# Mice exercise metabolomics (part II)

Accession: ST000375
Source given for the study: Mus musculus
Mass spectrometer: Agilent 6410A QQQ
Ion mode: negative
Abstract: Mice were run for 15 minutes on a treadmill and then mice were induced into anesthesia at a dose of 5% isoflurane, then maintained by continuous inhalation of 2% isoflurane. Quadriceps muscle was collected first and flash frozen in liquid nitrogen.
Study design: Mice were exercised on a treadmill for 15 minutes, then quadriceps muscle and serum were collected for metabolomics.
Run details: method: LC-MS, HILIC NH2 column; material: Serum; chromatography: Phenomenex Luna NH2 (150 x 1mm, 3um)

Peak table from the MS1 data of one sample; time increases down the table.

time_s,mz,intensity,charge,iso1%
489,143.077,1.4e3,-,-
490,215.099,2.3e3,-,-
490,241.120,1.8e3,-,-
490,421.218,1.8e3,-,-
490,165.029,1.4e3,-,-
491,213.190,1.5e3,-,-
491,326.035,1.4e3,-,-
491,419.216,1.4e3,-,-
492,318.158,1.5e3,-,-
493,407.202,1.9e3,-,-
493,447.246,1.8e3,-,-
493,289.130,1.6e3,-,-
493,431.236,1.5e3,-,-
493,299.169,1.2e3,-,-
494,405.217,1.4e3,-,-
494,489.282,1.3e3,-,-
494,409.209,1.3e3,-,-
495,375.191,1.6e3,1,35
496,156.959,2.3e3,-,-
496,241.116,2.0e3,-,-
496,315.157,1.5e3,-,-
496,505.276,1.3e3,-,-
496,491.271,1.2e3,-,-
497,357.193,1.4e3,-,-
497,291.125,1.2e3,-,-
498,389.194,2.0e3,-,-
498,311.167,1.6e3,-,-
498,277.133,1.4e3,-,-
499,417.218,1.5e3,-,-
499,137.031,1.2e3,-,-
500,141.020,1.8e3,-,-
500,185.094,1.8e3,-,-
500,345.164,1.8e3,-,-
500,289.134,1.6e3,-,-
500,297.252,1.4e3,-,-
501,197.006,1.3e3,-,-
501,334.156,1.2e3,-,-
502,187.105,1.8e3,-,-
502,407.206,1.8e3,-,-
502,273.132,1.6e3,-,-
